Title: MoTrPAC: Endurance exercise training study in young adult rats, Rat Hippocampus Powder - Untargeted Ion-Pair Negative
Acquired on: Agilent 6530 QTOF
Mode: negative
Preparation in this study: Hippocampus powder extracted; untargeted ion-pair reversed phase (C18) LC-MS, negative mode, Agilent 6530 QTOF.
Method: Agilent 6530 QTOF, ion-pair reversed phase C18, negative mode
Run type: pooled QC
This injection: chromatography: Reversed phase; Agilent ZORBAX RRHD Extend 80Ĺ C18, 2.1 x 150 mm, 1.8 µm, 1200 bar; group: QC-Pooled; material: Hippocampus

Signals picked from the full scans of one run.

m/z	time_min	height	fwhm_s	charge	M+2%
100.808	8.54	1.7e3	5	-	-
60.748	8.54	1.6e3	7	-	-
63.535	8.54	1.5e3	8	-	-
905.130	8.54	1.3e3	9	-	-
61.910	8.54	1.2e3	5	-	-
60.825	8.54	1.2e3	7	-	-
51.228	8.54	1.1e3	5	-	-
125.728	8.54	1.0e3	7	-	-
81.993	8.54	1.0e3	8	-	-
62.442	8.54	9.0e2	6	-	-
576.075	8.56	2.8e3	10	-	-
80.565	8.56	2.5e3	6	-	-
61.617	8.56	2.5e3	8	-	-
61.115	8.56	2.4e3	7	-	-
61.697	8.56	2.4e3	8	-	-
59.854	8.56	2.2e3	6	-	-
889.134	8.56	2.1e3	10	-	-
91.795	8.56	1.9e3	6	-	-
61.222	8.56	1.8e3	6	-	-
461.997	8.56	1.7e3	13	-	-
102.107	8.56	1.5e3	4	-	-
126.793	8.56	1.3e3	6	-	-
64.586	8.56	1.3e3	6	-	-
125.518	8.56	1.2e3	4	-	-
90.766	8.56	1.1e3	9	-	-
84.147	8.56	1.1e3	7	-	-
61.273	8.56	1.1e3	6	-	-
103.678	8.56	1.1e3	6	-	-
65.446	8.56	8.7e2	7	-	-
1059.157	8.57	3.1e3	9	-	-
1070.653	8.57	2.8e3	9	-	-
885.625	8.57	2.0e3	9	-	-
62.226	8.57	1.7e3	4	-	-
410.054	8.57	1.6e3	11	-	-
91.888	8.57	1.6e3	6	-	-
907.609	8.57	1.4e3	10	-	-
62.385	8.57	1.4e3	5	-	-
128.930	8.57	1.3e3	6	-	-
61.962	8.57	1.3e3	5	-	-
1076.179	8.57	1.2e3	11	-	-
102.238	8.57	1.2e3	4	-	-
60.985	8.57	1.1e3	9	-	-
103.611	8.57	1.1e3	7	-	-
62.895	8.57	1.0e3	8	-	-
96.969	8.57	9.7e2	11	-	-
926.333	8.57	9.3e2	14	-	-
63.564	8.57	8.6e2	7	-	-
504.045	8.59	3.5e3	11	-	-
1160.138	8.59	2.7e3	12	1	-
1081.142	8.59	2.6e3	12	2	-
899.623	8.59	2.5e3	10	2	-
1084.649	8.59	2.1e3	7	-	-
581.116	8.59	2.0e3	7	-	-
1099.158	8.59	1.5e3	11	-	-
923.137	8.59	1.1e3	8	-	-
67.033	8.59	1.1e3	9	-	-
52.927	8.59	1.0e3	8	-	-
54.576	8.59	9.2e2	7	-	-
778.096	8.59	8.7e2	15	-	-
609.129	8.59	8.6e2	7	-	-
450.042	8.61	4.0e3	15	-	-
813.074	8.61	3.5e3	14	-	-
794.059	8.61	3.4e3	13	1	-
606.086	8.61	3.1e3	15	1	-
526.028	8.61	2.7e3	16	1	-
1163.104	8.61	2.4e3	8	1	-
797.104	8.61	2.1e3	9	-	-
1092.130	8.61	2.1e3	11	-	-
453.016	8.61	1.5e3	13	-	-
1074.658	8.61	1.5e3	12	-	-
590.092	8.61	1.3e3	9	-	-
953.145	8.61	1.2e3	6	-	-
464.970	8.61	8.7e2	6	-	-
513.037	8.62	3.1e3	10	-	-
835.059	8.62	1.8e3	8	-	-
1106.126	8.62	1.7e3	11	1	-
608.030	8.62	1.6e3	8	-	-
529.002	8.62	1.3e3	10	-	-
627.113	8.62	1.3e3	5	-	-
1122.099	8.62	1.0e3	11	-	-
466.013	8.62	1.0e3	17	-	-
915.110	8.64	3.5e3	6	1	19
516.012	8.64	2.9e3	11	-	-
819.086	8.64	2.0e3	16	-	-
816.047	8.64	2.0e3	8	-	-
1182.121	8.64	2.0e3	14	-	-
1185.095	8.64	1.9e3	5	1	-
535.019	8.64	1.7e3	12	-	-
1033.989	8.64	1.5e3	16	-	-
614.045	8.64	1.4e3	8	-	-
611.006	8.64	1.1e3	7	-	-
532.045	8.66	3.2e3	12	1	-
568.047	8.66	2.8e3	6	-	-
885.057	8.66	2.6e3	9	-	-
937.092	8.66	2.3e3	6	-	-
822.062	8.66	1.7e3	10	-	-
895.074	8.66	9.8e2	3	-	-
1191.105	8.66	9.5e2	5	-	-
653.023	8.66	9.3e2	5	-	-
879.038	8.67	1.1e3	7	-	-
964.013	8.67	1.1e3	7	-	-
617.020	8.67	9.3e2	7	-	-
1011.310	8.69	1.8e3	9	1	-
970.033	8.69	1.4e3	7	-	-
130.945	8.71	1.5e3	14	-	-
453.013	8.71	9.0e2	7	-	-
1051.946	8.72	1.0e3	52	-	-
600.988	8.77	9.0e2	20	-	-
390.135	8.82	2.2e3	6	1	-
984.997	8.82	1.1e3	22	-	-
737.198	8.82	1.1e3	6	-	-
759.178	8.82	9.0e2	7	-	-
387.026	8.87	9.1e2	9	-	-
463.012	8.89	9.4e2	16	-	-
610.148	8.89	8.9e2	8	-	-
580.140	8.91	1.6e3	6	-	-
632.097	8.92	1.4e3	8	-	-
602.090	8.96	2.0e3	8	-	-
682.182	8.96	1.1e3	5	-	-
675.108	8.96	1.1e3	4	-	-
1002.173	8.97	3.6e3	6	-	-
962.183	8.97	2.8e3	4	-	-
996.172	8.97	1.8e3	4	-	-
871.173	8.97	1.4e3	9	-	-
619.154	8.97	1.3e3	4	-	-
569.178	8.97	1.2e3	7	-	-
444.143	8.97	1.2e3	8	-	-
506.156	8.97	9.4e2	4	-	-
593.133	8.97	9.0e2	6	-	-
844.359	8.99	2.3e3	11	1	-
961.201	8.99	1.5e3	6	-	-
556.144	8.99	1.5e3	6	-	-
599.174	8.99	1.0e3	14	-	-
1090.751	9.01	1.5e3	7	2	-
939.206	9.01	1.0e3	13	2	-
928.212	9.01	1.0e3	9	2	-
652.171	9.02	4.0e3	10	1	22
306.077	9.02	2.7e3	7	-	-
668.165	9.02	8.9e2	6	-	-
917.220	9.04	2.1e3	7	1	-
482.101	9.04	1.6e3	7	-	-
63.001	9.04	1.2e3	5	-	-
63.807	9.04	9.1e2	6	-	-
667.064	9.07	2.2e3	13	1	64
275.089	9.07	1.6e3	10	-	-
661.129	9.09	1.6e3	8	1	-
261.073	9.11	2.1e3	8	-	-
1007.238	9.11	1.3e3	8	1	-
651.092	9.11	1.1e3	14	-	-
1195.789	9.11	1.0e3	7	2	-
1166.275	9.12	2.4e3	7	1	41
303.120	9.12	2.0e3	4	-	-
247.057	9.12	1.3e3	7	-	-
1002.171	9.12	1.1e3	5	-	-
795.180	9.12	1.0e3	6	-	-
881.188	9.12	8.7e2	7	-	-
974.205	9.14	2.0e3	7	-	-
740.084	9.14	1.2e3	7	-	-
677.090	9.14	1.0e3	13	-	-
573.117	9.14	8.9e2	9	-	-
397.037	9.16	1.2e3	5	-	-
972.195	9.16	1.1e3	5	-	-
498.105	9.16	1.0e3	7	-	-
1038.021	9.17	3.6e3	7	1	-
743.187	9.17	3.4e3	8	1	26
739.203	9.17	1.5e3	10	-	-
497.102	9.17	1.2e3	10	-	-
1148.221	9.17	1.1e3	7	1	-
945.227	9.17	1.1e3	4	-	-
940.001	9.17	8.7e2	35	-	-
117.020	9.19	2.8e3	9	-	-
279.010	9.19	1.4e3	5	-	-
564.064	9.19	8.5e2	9	-	-
888.126	9.21	1.2e3	6	-	-
860.129	9.21	1.1e3	7	-	-
320.062	9.22	3.2e3	6	-	-
304.061	9.22	1.4e3	5	-	-
654.083	9.24	3.6e3	5	-	-
865.117	9.24	3.2e3	4	-	-
866.142	9.24	3.0e3	7	-	-
421.065	9.24	2.7e3	4	-	-
887.099	9.24	2.2e3	4	-	-
1077.179	9.24	2.0e3	6	1	-
557.092	9.24	1.8e3	5	-	-
264.073	9.24	1.7e3	6	-	-
350.039	9.24	1.5e3	4	-	-
1076.151	9.24	1.3e3	6	-	-
1054.169	9.24	1.2e3	4	-	-
1099.155	9.24	1.1e3	5	-	-
1098.139	9.24	9.8e2	4	-	-
664.171	9.24	9.0e2	4	-	-
983.996	9.26	3.3e3	16	1	-
236.024	9.26	2.9e3	6	-	-
768.127	9.26	2.6e3	5	-	-
718.147	9.26	2.0e3	7	1	-
909.082	9.26	1.1e3	6	-	-
210.030	9.26	1.0e3	5	-	-
1035.212	9.27	3.8e3	5	1	20
868.141	9.27	2.9e3	4	-	-
1079.175	9.27	2.6e3	5	-	-
415.112	9.27	2.3e3	6	-	-
862.132	9.27	1.2e3	3	-	-
706.104	9.27	1.1e3	6	-	-
59.014	9.27	9.3e2	9	-	-
783.100	9.27	8.7e2	4	-	-
1048.122	9.29	2.7e3	4	-	-
61.990	9.29	2.5e3	7	-	-
713.175	9.29	2.3e3	6	-	-
322.046	9.29	1.8e3	5	-	-
931.134	9.29	1.5e3	5	-	-
1026.142	9.29	1.5e3	5	-	-
717.123	9.29	1.2e3	4	-	-
960.199	9.29	1.2e3	10	-	-
689.047	9.31	3.9e3	5	-	-
711.032	9.31	2.2e3	4	-	-
672.008	9.32	2.9e3	4	-	-
934.093	9.32	1.2e3	9	-	-
1175.067	9.34	3.5e3	6	-	-
133.014	9.34	2.5e3	5	-	-
912.114	9.34	1.2e3	9	-	-
645.117	9.34	1.1e3	9	-	-
861.073	9.34	9.1e2	9	-	-
1054.018	9.36	2.4e3	4	-	-
1177.198	9.36	2.3e3	10	1	-
664.975	9.36	1.6e3	5	-	-
810.150	9.36	1.2e3	10	-	-
1197.045	9.36	1.1e3	7	-	-
1022.116	9.37	3.5e3	11	-	-
981.084	9.37	2.8e3	8	1	-
823.084	9.37	1.4e3	6	-	-
839.092	9.37	1.3e3	11	-	-
786.065	9.37	1.1e3	4	-	-
568.055	9.39	1.9e3	10	-	-
819.072	9.41	2.6e3	7	1	-
665.099	9.41	1.3e3	10	-	-
224.024	9.41	1.1e3	4	-	-
975.109	9.41	1.1e3	12	-	-
994.119	9.42	2.0e3	7	-	-
993.117	9.42	1.5e3	6	-	-
1016.099	9.42	1.5e3	10	-	-
165.040	9.42	1.2e3	8	-	-
891.135	9.42	1.1e3	10	-	-
1038.081	9.42	8.7e2	11	-	-
730.091	9.44	3.7e3	8	1	-
954.136	9.44	2.1e3	7	1	-
931.158	9.44	2.0e3	8	1	39
259.022	9.44	1.7e3	5	-	-
209.030	9.44	1.7e3	6	-	-
130.052	9.44	1.2e3	15	-	-
913.107	9.44	1.2e3	9	-	-
582.054	9.44	8.5e2	7	-	-
325.071	9.46	3.4e3	5	-	-
953.130	9.46	1.9e3	10	-	-
976.117	9.46	1.6e3	12	1	29
890.135	9.46	1.1e3	6	-	-
752.073	9.46	9.4e2	15	-	-
732.074	9.46	9.4e2	13	-	-
347.055	9.46	8.8e2	5	-	-
742.114	9.47	2.8e3	6	1	-
386.034	9.47	1.8e3	6	-	-
755.110	9.47	1.7e3	9	-	-
477.148	9.47	1.0e3	7	-	-
521.106	9.49	2.6e3	14	1	-
499.130	9.49	1.6e3	8	-	-
580.057	9.49	1.5e3	12	-	-
1095.044	9.51	3.7e3	15	1	-
505.059	9.51	1.4e3	8	1	-
1195.154	9.51	1.2e3	5	-	-
284.089	9.51	1.1e3	6	-	-
807.088	9.52	3.9e3	6	1	-
584.069	9.52	3.8e3	8	-	-
314.020	9.52	2.1e3	8	-	-
388.065	9.52	1.7e3	8	-	-
790.111	9.52	1.5e3	9	1	-
615.087	9.52	1.1e3	9	-	-
409.021	9.52	1.1e3	6	-	-
998.096	9.52	9.0e2	4	-	-
546.106	9.52	8.7e2	11	-	-
1006.127	9.54	4.0e3	5	1	19
984.144	9.54	3.8e3	5	1	23
781.098	9.54	3.6e3	6	-	-
415.036	9.54	2.9e3	6	-	-
1004.119	9.54	2.4e3	5	-	-
612.064	9.54	2.3e3	6	-	-
387.042	9.54	2.3e3	11	-	-
1028.111	9.54	2.2e3	7	-	-
410.047	9.54	2.1e3	6	-	-
1023.119	9.54	2.0e3	12	1	-
977.141	9.54	1.9e3	5	1	37
585.081	9.54	1.8e3	5	-	-
1000.115	9.54	1.7e3	6	-	-
999.132	9.54	1.6e3	5	-	-
481.051	9.54	1.6e3	6	-	-
88.041	9.54	1.3e3	13	-	-
708.102	9.54	1.3e3	8	-	-
759.112	9.54	1.3e3	8	-	-
1177.156	9.54	1.2e3	6	-	-
543.087	9.54	1.1e3	13	-	-
629.098	9.54	1.1e3	7	-	-
937.138	9.54	1.0e3	9	1	-
905.130	9.54	9.6e2	10	-	-
600.087	9.56	1.7e3	12	-	-
903.101	9.56	1.0e3	8	-	-
544.086	9.56	9.9e2	7	-	-
742.049	9.56	9.7e2	4	-	-
710.042	9.56	9.1e2	6	-	-
618.088	9.57	3.0e3	9	1	-
509.103	9.57	2.3e3	8	1	32
693.105	9.57	1.9e3	9	-	-
467.092	9.57	1.4e3	8	-	-
671.123	9.57	1.1e3	8	-	-
683.082	9.57	9.9e2	9	-	-
890.134	9.57	8.7e2	4	-	-
456.049	9.59	2.9e3	5	-	-
632.103	9.59	1.2e3	5	-	-
764.132	9.59	1.1e3	12	-	-
478.032	9.59	1.1e3	4	-	-
415.097	9.59	9.7e2	9	-	-
755.094	9.61	1.9e3	5	-	-
1169.128	9.61	1.5e3	4	-	-
777.077	9.61	1.1e3	7	-	-
427.097	9.61	9.3e2	5	-	-
498.106	9.62	3.9e3	7	1	-
404.045	9.62	1.7e3	5	-	-
643.041	9.62	1.5e3	8	1	-
566.124	9.64	3.3e3	9	-	-
382.101	9.64	3.0e3	7	1	-
580.046	9.64	2.9e3	8	-	-
228.998	9.64	2.7e3	6	-	-
1117.134	9.64	2.2e3	5	1	34
1139.119	9.64	1.8e3	4	-	-
1084.093	9.64	1.8e3	6	-	-
306.939	9.64	9.0e2	4	-	-
832.034	9.64	8.7e2	6	-	-
1031.098	9.64	8.6e2	12	-	-
459.000	9.66	3.1e3	6	-	-
810.050	9.66	3.0e3	6	1	-
834.089	9.66	2.5e3	5	-	-
1018.073	9.66	1.4e3	4	-	-
792.125	9.66	1.4e3	20	-	-
710.986	9.66	1.4e3	6	-	-
574.060	9.66	1.3e3	8	-	-
1062.033	9.66	1.1e3	5	-	-
1041.055	9.66	1.0e3	18	1	-
1009.144	9.66	8.6e2	5	-	-
275.018	9.67	3.2e3	5	-	-
437.019	9.67	3.2e3	7	-	-
687.051	9.67	2.9e3	10	1	-
483.039	9.67	2.3e3	6	-	-
689.005	9.67	1.8e3	4	-	-
740.024	9.67	1.7e3	4	-	-
138.971	9.67	1.7e3	5	-	-
1161.090	9.67	1.1e3	7	-	-
945.986	9.67	1.1e3	4	-	-
715.985	9.67	9.0e2	5	-	-
694.002	9.69	3.3e3	6	-	-
718.040	9.69	2.8e3	6	1	-
924.005	9.69	2.3e3	5	-	-
968.041	9.69	2.2e3	7	1	-
902.024	9.69	2.1e3	6	-	-
1137.028	9.69	2.1e3	6	-	-
1045.049	9.69	1.2e3	7	-	-
1183.048	9.69	1.0e3	5	-	-
990.021	9.69	9.5e2	5	-	-
917.052	9.69	9.4e2	8	-	-
1054.165	9.69	9.0e2	6	-	-
868.001	9.71	3.0e3	4	-	-
632.997	9.71	2.4e3	5	-	-
929.006	9.71	2.3e3	5	1	-
1130.074	9.71	2.2e3	6	-	-
463.998	9.71	1.8e3	5	-	-
962.067	9.71	1.7e3	3	1	-
768.095	9.71	1.6e3	6	-	-
1152.058	9.71	1.5e3	6	-	-
889.984	9.71	1.1e3	5	-	-
404.014	9.72	2.9e3	7	-	-
504.077	9.72	2.3e3	5	-	-
604.104	9.72	1.9e3	5	1	-
678.097	9.72	1.9e3	7	1	-
661.000	9.72	1.8e3	4	-	-
694.128	9.72	1.7e3	15	-	-
1126.005	9.72	1.0e3	5	-	-
1005.056	9.72	1.0e3	9	-	-
985.011	9.72	9.3e2	10	-	-
152.002	9.74	3.1e3	5	-	-
61.989	9.74	1.6e3	11	-	-
1107.137	9.74	1.2e3	7	-	-
806.998	9.74	1.2e3	5	-	-
1185.090	9.76	3.2e3	5	1	26
293.960	9.76	2.1e3	3	-	-
599.997	9.76	1.6e3	4	-	-
392.991	9.76	1.6e3	5	-	-
758.965	9.76	1.5e3	4	-	-
1004.988	9.76	1.2e3	5	-	-
539.984	9.77	3.3e3	6	1	-
939.064	9.77	3.0e3	5	1	-
764.052	9.77	1.8e3	7	-	-
659.932	9.77	1.3e3	6	-	-
1146.067	9.77	1.2e3	8	-	-
1037.036	9.77	1.1e3	5	-	-
